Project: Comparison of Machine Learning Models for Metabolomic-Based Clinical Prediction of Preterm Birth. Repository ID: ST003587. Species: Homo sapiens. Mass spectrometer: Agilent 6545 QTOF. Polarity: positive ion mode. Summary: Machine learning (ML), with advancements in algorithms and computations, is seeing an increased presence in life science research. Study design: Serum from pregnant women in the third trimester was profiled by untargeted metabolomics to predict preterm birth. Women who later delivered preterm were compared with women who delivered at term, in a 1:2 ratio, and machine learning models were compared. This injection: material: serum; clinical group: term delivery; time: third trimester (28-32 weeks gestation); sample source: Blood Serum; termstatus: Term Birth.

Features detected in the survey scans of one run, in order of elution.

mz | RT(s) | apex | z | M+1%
388.744 | 561 | 2.8e2 | - | -
266.638 | 561 | 6.8e2 | - | -
383.166 | 562 | 4.2e2 | - | -
709.469 | 562 | 6.5e2 | - | -
126.965 | 562 | 3.3e2 | - | -
64.015 | 563 | 3.5e2 | - | -
643.283 | 563 | 2.4e2 | - | -
126.961 | 564 | 3.9e2 | - | -
527.328 | 565 | 8.0e2 | 2 | 49
274.179 | 565 | 8.6e2 | - | -
291.156 | 566 | 2.7e2 | - | -
259.167 | 566 | 7.2e2 | - | -
366.164 | 566 | 6.0e2 | - | -
228.100 | 566 | 4.6e2 | - | -
258.080 | 566 | 3.7e2 | - | -
139.987 | 566 | 3.3e2 | - | -
421.116 | 566 | 2.7e2 | - | -
298.176 | 566 | 6.6e2 | - | -
439.229 | 566 | 4.4e2 | - | -
418.163 | 567 | 4.7e2 | - | -
220.132 | 567 | 3.8e2 | - | -
360.146 | 567 | 3.6e2 | - | -
665.442 | 567 | 8.0e2 | - | -
505.315 | 567 | 8.7e2 | 2 | 57
178.088 | 567 | 6.1e2 | - | -
305.208 | 567 | 4.8e2 | - | -
367.207 | 567 | 4.1e2 | - | -
666.445 | 568 | 3.5e2 | - | -
943.989 | 568 | 2.9e2 | - | -
478.292 | 568 | 4.1e2 | - | -
372.346 | 569 | 6.5e2 | - | -
215.581 | 571 | 4.2e2 | - | -
370.111 | 571 | 6.6e2 | - | -
332.137 | 571 | 4.1e2 | - | -
359.217 | 571 | 5.6e2 | - | -
279.155 | 571 | 4.4e2 | - | -
208.133 | 571 | 3.9e2 | - | -
226.951 | 571 | 3.0e2 | - | -
341.207 | 572 | 5.9e2 | - | -
288.632 | 572 | 3.9e2 | - | -
319.224 | 572 | 3.1e2 | - | -
622.418 | 573 | 3.4e2 | - | -
412.319 | 573 | 3.4e2 | - | -
543.323 | 574 | 7.1e2 | - | -
461.791 | 574 | 5.9e2 | - | -
483.804 | 574 | 5.2e2 | - | -
194.117 | 574 | 3.1e2 | - | -
200.201 | 574 | 6.6e2 | - | -
621.416 | 574 | 8.4e2 | - | -
482.322 | 575 | 5.5e2 | - | -
357.277 | 575 | 3.1e2 | - | -
99.968 | 575 | 2.9e2 | - | -
566.319 | 575 | 4.0e2 | - | -
100.075 | 575 | 2.8e2 | - | -
291.646 | 576 | 7.4e2 | - | -
70.494 | 576 | 4.4e2 | - | -
383.166 | 576 | 2.8e2 | - | -
284.330 | 576 | 3.7e2 | - | -
156.890 | 576 | 2.5e2 | - | -
348.163 | 577 | 2.9e2 | - | -
279.155 | 577 | 5.0e2 | - | -
305.909 | 577 | 2.5e2 | - | -
197.096 | 577 | 3.8e2 | - | -
139.987 | 577 | 2.8e2 | - | -
168.577 | 578 | 3.2e2 | - | -
377.170 | 578 | 2.8e2 | - | -
126.961 | 578 | 4.5e2 | - | -
622.388 | 578 | 3.5e2 | - | -
110.008 | 579 | 3.2e2 | - | -
526.293 | 579 | 9.0e2 | - | -
258.623 | 579 | 7.4e2 | - | -
500.273 | 579 | 9.6e2 | - | -
179.107 | 579 | 3.7e2 | - | -
600.375 | 580 | 5.1e2 | 2 | 64
291.231 | 580 | 4.8e2 | - | -
439.778 | 580 | 5.3e2 | - | -
223.987 | 580 | 3.0e2 | - | -
365.170 | 580 | 2.9e2 | - | -
270.623 | 580 | 4.8e2 | - | -
578.393 | 580 | 3.6e2 | - | -
64.016 | 580 | 2.7e2 | - | -
305.208 | 580 | 2.4e2 | - | -
524.272 | 581 | 4.6e2 | - | -
203.970 | 581 | 3.2e2 | - | -
436.798 | 581 | 4.6e2 | - | -
184.003 | 581 | 3.4e2 | - | -
110.008 | 581 | 3.2e2 | - | -
578.864 | 582 | 4.0e2 | - | -
348.164 | 582 | 2.8e2 | - | -
525.302 | 582 | 8.7e2 | - | -
303.646 | 582 | 4.7e2 | - | -
250.178 | 583 | 4.9e2 | - | -
417.764 | 583 | 4.8e2 | - | -
200.201 | 583 | 9.3e2 | - | -
590.319 | 583 | 6.3e2 | - | -
642.245 | 583 | 4.4e2 | - | -
281.643 | 583 | 4.4e2 | - | -
330.117 | 583 | 3.8e2 | - | -
578.362 | 583 | 6.8e2 | - | -
548.298 | 583 | 3.5e2 | - | -
325.670 | 583 | 3.2e2 | - | -
271.657 | 584 | 5.2e2 | - | -
299.218 | 584 | 7.1e2 | - | -
619.255 | 584 | 4.7e2 | - | -
811.537 | 584 | 3.3e2 | - | -
289.631 | 584 | 8.4e2 | - | -
621.280 | 584 | 7.7e2 | 1 | 36
551.310 | 584 | 4.8e2 | 2 | 77
321.622 | 584 | 3.0e2 | - | -
289.134 | 585 | 8.1e2 | - | -
347.179 | 585 | 4.5e2 | - | -
540.314 | 585 | 3.7e2 | - | -
105.953 | 585 | 2.8e2 | - | -
453.244 | 585 | 9.2e2 | - | -
300.633 | 585 | 4.6e2 | - | -
314.340 | 585 | 6.3e2 | - | -
290.132 | 585 | 3.7e2 | - | -
556.850 | 586 | 5.8e2 | - | -
368.194 | 586 | 2.8e2 | - | -
219.195 | 586 | 3.6e2 | - | -
291.192 | 586 | 3.3e2 | - | -
249.182 | 587 | 4.1e2 | - | -
556.349 | 587 | 8.0e2 | - | -
377.171 | 587 | 3.7e2 | - | -
533.364 | 587 | 7.9e2 | - | -
307.166 | 587 | 5.8e2 | - | -
99.969 | 588 | 3.4e2 | - | -
327.212 | 588 | 2.7e2 | - | -
411.270 | 588 | 8.2e2 | - | -
112.956 | 588 | 3.1e2 | - | -
767.510 | 588 | 5.3e2 | - | -
454.291 | 588 | 4.2e2 | - | -
139.987 | 588 | 3.6e2 | - | -
319.223 | 589 | 3.4e2 | - | -
101.070 | 589 | 2.9e2 | - | -
553.871 | 589 | 3.0e2 | - | -
279.194 | 590 | 5.3e2 | - | -
412.319 | 590 | 2.4e2 | - | -
395.250 | 590 | 9.0e2 | 2 | 44
167.013 | 590 | 3.5e2 | - | -
64.016 | 591 | 4.1e2 | - | -
194.118 | 591 | 2.7e2 | - | -
372.346 | 591 | 4.2e2 | - | -
85.941 | 591 | 2.9e2 | - | -
117.959 | 591 | 2.7e2 | - | -
145.954 | 591 | 3.3e2 | - | -
263.197 | 591 | 2.4e2 | - | -
90.976 | 592 | 3.6e2 | - | -
114.956 | 592 | 3.0e2 | - | -
156.890 | 592 | 3.2e2 | - | -
184.886 | 592 | 2.5e2 | - | -
99.968 | 593 | 4.1e2 | - | -
339.213 | 593 | 7.6e2 | - | -
534.838 | 593 | 6.4e2 | - | -
167.012 | 593 | 2.9e2 | - | -
319.223 | 594 | 2.4e2 | - | -
184.003 | 594 | 3.9e2 | - | -
110.008 | 595 | 3.0e2 | - | -
105.953 | 595 | 4.0e2 | - | -
101.070 | 595 | 3.2e2 | - | -
723.484 | 596 | 8.9e2 | 1 | 39
509.845 | 596 | 4.5e2 | - | -
218.105 | 596 | 3.4e2 | - | -
512.825 | 597 | 7.1e2 | - | -
197.593 | 597 | 4.4e2 | - | -
315.194 | 597 | 3.6e2 | - | -
156.890 | 597 | 2.8e2 | - | -
274.179 | 598 | 7.4e2 | - | -
332.190 | 598 | 5.6e2 | - | -
489.337 | 598 | 5.6e2 | - | -
165.055 | 598 | 3.8e2 | - | -
410.147 | 598 | 3.4e2 | - | -
332.137 | 598 | 3.1e2 | - | -
332.221 | 598 | 7.9e2 | - | -
639.385 | 598 | 3.8e2 | - | -
117.959 | 598 | 3.6e2 | - | -
408.122 | 598 | 3.6e2 | - | -
99.968 | 598 | 3.4e2 | - | -
221.116 | 598 | 2.8e2 | - | -
249.183 | 598 | 8.6e2 | - | -
449.148 | 598 | 7.5e2 | - | -
328.178 | 598 | 5.8e2 | - | -
209.117 | 598 | 5.2e2 | - | -
430.387 | 598 | 4.6e2 | - | -
546.353 | 598 | 3.9e2 | - | -
223.987 | 598 | 3.7e2 | - | -
237.112 | 598 | 2.8e2 | - | -
269.137 | 599 | 4.7e2 | - | -
651.410 | 599 | 4.6e2 | - | -
186.089 | 599 | 6.7e2 | - | -
110.008 | 599 | 2.9e2 | - | -
250.180 | 599 | 2.7e2 | - | -
490.812 | 600 | 7.6e2 | - | -
363.155 | 600 | 3.0e2 | - | -
114.956 | 600 | 3.0e2 | - | -
145.954 | 600 | 2.7e2 | - | -
214.917 | 600 | 4.1e2 | - | -
491.312 | 601 | 2.7e2 | - | -
184.886 | 601 | 2.5e2 | - | -
203.970 | 601 | 3.4e2 | - | -
